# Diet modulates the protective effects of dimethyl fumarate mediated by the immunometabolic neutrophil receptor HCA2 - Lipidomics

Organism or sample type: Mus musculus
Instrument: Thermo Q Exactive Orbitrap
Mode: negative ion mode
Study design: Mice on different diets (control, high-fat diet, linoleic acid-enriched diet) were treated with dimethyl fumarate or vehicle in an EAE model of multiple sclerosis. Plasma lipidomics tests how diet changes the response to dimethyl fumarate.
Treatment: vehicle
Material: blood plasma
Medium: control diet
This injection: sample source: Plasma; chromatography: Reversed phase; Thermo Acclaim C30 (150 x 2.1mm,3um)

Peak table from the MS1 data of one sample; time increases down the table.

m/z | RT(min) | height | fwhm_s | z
1096.493 | 7.00 | 2.7e5 | 10 | 1
806.497 | 7.00 | 2.2e5 | 13 | 1
832.540 | 7.00 | 2.0e5 | 10 | 1
722.497 | 7.00 | 5.2e4 | 8 | -
871.590 | 7.00 | 3.7e4 | 19 | -
764.522 | 7.04 | 7.7e5 | 17 | 1
1506.753 | 7.04 | 6.4e5 | 12 | 1
1191.770 | 7.04 | 4.3e5 | 13 | 1
969.609 | 7.04 | 4.1e5 | 9 | 1
1574.740 | 7.04 | 2.2e5 | 12 | 1
1189.756 | 7.04 | 2.1e5 | 13 | 1
652.456 | 7.04 | 2.0e5 | 13 | -
1254.764 | 7.04 | 1.7e5 | 9 | 1
925.505 | 7.04 | 1.6e5 | 12 | 1
718.546 | 7.04 | 1.2e5 | 11 | -
592.434 | 7.04 | 1.2e5 | 13 | -
1256.469 | 7.04 | 8.1e4 | 25 | -
993.492 | 7.04 | 7.9e4 | 13 | -
869.527 | 7.04 | 6.7e4 | 15 | -
841.536 | 7.04 | 5.2e4 | 12 | -
916.532 | 7.07 | 7.6e5 | 18 | 1
749.544 | 7.07 | 7.1e5 | 11 | 1
966.547 | 7.07 | 5.8e5 | 12 | 1
788.523 | 7.07 | 5.7e5 | 18 | 1
984.520 | 7.07 | 4.6e5 | 18 | 1
1034.535 | 7.07 | 3.6e5 | 12 | 1
819.565 | 7.07 | 2.6e5 | 12 | 1
1120.494 | 7.07 | 2.1e5 | 22 | 1
1102.524 | 7.07 | 1.8e5 | 13 | 1
1170.510 | 7.07 | 1.7e5 | 10 | 1
817.533 | 7.07 | 1.5e5 | 9 | -
885.518 | 7.07 | 9.2e4 | 9 | -
1354.783 | 7.07 | 8.3e4 | 9 | -
862.560 | 7.07 | 7.8e4 | 16 | -
892.571 | 7.07 | 6.3e4 | 23 | -
1202.497 | 7.07 | 5.9e4 | 11 | -
974.490 | 7.07 | 5.8e4 | 27 | -
409.311 | 7.07 | 4.4e4 | 20 | -
787.561 | 7.07 | 4.0e4 | 21 | -
1052.507 | 7.12 | 3.4e5 | 18 | 1
689.523 | 7.12 | 2.9e5 | 11 | 1
789.576 | 7.12 | 1.9e5 | 11 | 1
838.538 | 7.12 | 1.8e5 | 11 | 1
1446.101 | 7.12 | 1.7e5 | 10 | 1
1514.088 | 7.12 | 1.7e5 | 10 | 1
1188.483 | 7.12 | 1.6e5 | 18 | 1
843.503 | 7.12 | 1.5e5 | 11 | -
1549.094 | 7.12 | 1.3e5 | 10 | -
759.568 | 7.12 | 1.3e5 | 10 | -
735.521 | 7.12 | 1.2e5 | 14 | 1
842.555 | 7.12 | 1.2e5 | 20 | 1
803.508 | 7.12 | 1.0e5 | 14 | -
1685.070 | 7.12 | 9.9e4 | 12 | -
762.540 | 7.12 | 9.6e4 | 18 | -
895.541 | 7.12 | 9.4e4 | 14 | 1
1754.059 | 7.12 | 8.5e4 | 10 | -
1167.490 | 7.12 | 6.1e4 | 27 | -
600.466 | 7.12 | 5.9e4 | 17 | -
1042.477 | 7.12 | 5.3e4 | 22 | -
1235.476 | 7.12 | 5.1e4 | 13 | -
1460.438 | 7.12 | 4.3e4 | 10 | -
949.512 | 7.16 | 7.2e5 | 14 | 1
1017.500 | 7.16 | 4.7e5 | 15 | 1
1085.486 | 7.16 | 3.3e5 | 14 | 1
844.512 | 7.16 | 2.1e5 | 15 | 1
1221.461 | 7.16 | 2.0e5 | 12 | 1
748.514 | 7.16 | 2.0e5 | 19 | 1
1153.474 | 7.16 | 2.0e5 | 17 | 1
1582.072 | 7.16 | 1.4e5 | 10 | 1
1650.062 | 7.16 | 1.2e5 | 10 | 1
1289.449 | 7.16 | 1.1e5 | 12 | 1
939.483 | 7.16 | 1.0e5 | 14 | -
1617.081 | 7.16 | 9.4e4 | 13 | 1
1007.471 | 7.16 | 9.1e4 | 12 | -
871.496 | 7.16 | 8.8e4 | 12 | 1
1061.528 | 7.16 | 8.4e4 | 10 | -
1357.436 | 7.16 | 8.1e4 | 12 | -
963.528 | 7.16 | 7.5e4 | 15 | -
1099.502 | 7.16 | 7.2e4 | 20 | -
678.471 | 7.16 | 7.0e4 | 10 | -
857.562 | 7.16 | 6.7e4 | 14 | 1
966.501 | 7.16 | 6.2e4 | 12 | -
1257.468 | 7.16 | 5.8e4 | 18 | -
557.457 | 7.16 | 5.7e4 | 40 | -
994.543 | 7.16 | 5.1e4 | 9 | -
1034.487 | 7.16 | 4.1e4 | 12 | -
943.497 | 7.16 | 4.0e4 | 13 | -
1474.827 | 7.19 | 7.3e5 | 12 | 1
1167.700 | 7.19 | 7.2e5 | 10 | 1
1472.826 | 7.19 | 3.7e5 | 12 | 1
794.499 | 7.19 | 2.0e5 | 12 | 1
1542.815 | 7.19 | 1.7e5 | 10 | 1
1031.515 | 7.19 | 1.0e5 | 14 | -
1303.675 | 7.19 | 9.8e4 | 8 | 1
1236.691 | 7.19 | 8.9e4 | 10 | -
1540.812 | 7.19 | 6.4e4 | 10 | -
1324.454 | 7.19 | 5.5e4 | 21 | -
688.493 | 7.19 | 4.7e4 | 12 | -
1610.803 | 7.19 | 4.5e4 | 8 | 1
1428.820 | 7.19 | 4.5e4 | 8 | 1
618.451 | 7.19 | 4.3e4 | 10 | -
1425.428 | 7.19 | 4.1e4 | 10 | -
734.476 | 7.19 | 4.0e4 | 8 | -
1151.706 | 7.23 | 4.4e5 | 11 | 1
782.496 | 7.23 | 4.9e4 | 11 | -
1465.794 | 7.23 | 3.9e4 | 9 | -
736.493 | 7.27 | 2.6e5 | 12 | 1
866.516 | 7.27 | 1.8e5 | 14 | 1
1396.793 | 7.27 | 1.5e5 | 12 | 1
934.505 | 7.27 | 1.3e5 | 17 | 1
1081.700 | 7.27 | 1.2e5 | 11 | 1
869.519 | 7.27 | 1.2e5 | 14 | 1
1127.706 | 7.27 | 1.0e5 | 12 | 1
1219.692 | 7.27 | 9.2e4 | 8 | -
1287.744 | 7.27 | 9.1e4 | 10 | 1
630.478 | 7.29 | 3.6e5 | 12 | 1
1002.494 | 7.29 | 1.2e5 | 17 | 1
1070.482 | 7.29 | 1.0e5 | 15 | 1
1138.471 | 7.29 | 7.1e4 | 15 | 1
670.526 | 7.29 | 5.2e4 | 7 | -
656.885 | 7.29 | 4.0e4 | 22 | -
810.507 | 7.33 | 2.1e5 | 10 | 1
819.504 | 7.33 | 1.5e5 | 13 | -
873.671 | 7.33 | 1.2e5 | 20 | 1
954.531 | 7.33 | 5.8e4 | 13 | -
792.537 | 7.33 | 5.6e4 | 15 | -
1644.103 | 7.33 | 5.2e4 | 7 | -
878.496 | 7.33 | 4.6e4 | 7 | -
1575.108 | 7.33 | 4.5e4 | 10 | -
1078.523 | 7.35 | 6.3e5 | 16 | 1
760.492 | 7.35 | 5.0e5 | 13 | 1
818.556 | 7.35 | 4.1e5 | 16 | -
1214.497 | 7.35 | 2.7e5 | 16 | 1
1350.472 | 7.35 | 1.4e5 | 13 | 1
864.533 | 7.35 | 1.3e5 | 14 | 1
828.481 | 7.35 | 1.0e5 | 13 | 1
776.488 | 7.35 | 9.4e4 | 9 | -
1068.492 | 7.35 | 8.7e4 | 20 | 1
1122.550 | 7.35 | 8.5e4 | 12 | 1
1054.566 | 7.35 | 8.2e4 | 12 | 1
956.565 | 7.35 | 7.9e4 | 12 | -
1418.459 | 7.35 | 7.8e4 | 13 | 1
1027.523 | 7.35 | 7.3e4 | 12 | -
758.536 | 7.35 | 7.0e4 | 16 | -
1204.467 | 7.35 | 6.0e4 | 16 | -
896.468 | 7.35 | 5.8e4 | 13 | -
874.651 | 7.35 | 5.7e4 | 12 | -
1163.498 | 7.35 | 5.6e4 | 9 | -
959.537 | 7.35 | 5.4e4 | 16 | -
986.575 | 7.35 | 5.4e4 | 13 | -
1272.454 | 7.35 | 4.7e4 | 10 | -
1274.444 | 7.35 | 4.7e4 | 10 | -
1190.537 | 7.35 | 3.7e4 | 12 | -
592.435 | 7.39 | 6.4e5 | 14 | 1
1146.510 | 7.39 | 4.1e5 | 16 | 1
1282.484 | 7.39 | 1.9e5 | 16 | 1
918.587 | 7.39 | 1.4e5 | 14 | 1
1722.093 | 7.39 | 1.3e5 | 12 | 1
888.577 | 7.39 | 1.3e5 | 14 | 1
1000.507 | 7.39 | 1.2e5 | 16 | 1
656.454 | 7.39 | 1.1e5 | 10 | -
720.444 | 7.39 | 1.0e5 | 14 | -
1909.081 | 7.39 | 1.0e5 | 9 | -
778.513 | 7.39 | 9.9e4 | 10 | -
1858.065 | 7.39 | 9.6e4 | 12 | 1
932.519 | 7.39 | 9.3e4 | 14 | 1
1926.050 | 7.39 | 9.0e4 | 11 | 1
1705.126 | 7.39 | 8.7e4 | 9 | -
1773.113 | 7.39 | 8.1e4 | 9 | 1
891.551 | 7.39 | 7.7e4 | 16 | -
687.560 | 7.39 | 7.6e4 | 16 | 1
1136.479 | 7.39 | 7.3e4 | 20 | 1
1092.539 | 7.39 | 7.1e4 | 14 | -
1156.464 | 7.39 | 6.8e4 | 14 | -
1095.510 | 7.39 | 6.4e4 | 14 | -
1024.551 | 7.39 | 6.0e4 | 12 | -
2063.023 | 7.39 | 6.0e4 | 10 | -
1160.527 | 7.39 | 5.8e4 | 16 | -
856.419 | 7.39 | 5.8e4 | 12 | -
1228.511 | 7.39 | 5.4e4 | 16 | -
846.525 | 7.39 | 5.3e4 | 27 | -
1231.484 | 7.39 | 4.5e4 | 10 | -
924.406 | 7.39 | 4.3e4 | 12 | -
429.150 | 7.39 | 4.1e4 | 23 | -
1028.507 | 7.44 | 5.9e5 | 17 | 1
1096.493 | 7.44 | 3.5e5 | 17 | 1
1164.481 | 7.44 | 2.2e5 | 14 | 1
1218.744 | 7.44 | 1.7e5 | 13 | 1
1232.468 | 7.44 | 1.7e5 | 14 | 1
1654.105 | 7.44 | 1.6e5 | 12 | 1
1422.810 | 7.44 | 1.4e5 | 13 | 1
1672.079 | 7.44 | 1.3e5 | 27 | 1
1604.089 | 7.44 | 1.3e5 | 33 | -
786.530 | 7.44 | 1.2e5 | 20 | -
1790.080 | 7.44 | 1.1e5 | 10 | 1
770.499 | 7.44 | 1.1e5 | 10 | -
1740.067 | 7.44 | 1.0e5 | 15 | 1
1944.026 | 7.44 | 8.8e4 | 8 | 1
1877.042 | 7.44 | 7.7e4 | 22 | -
886.544 | 7.44 | 7.4e4 | 16 | -
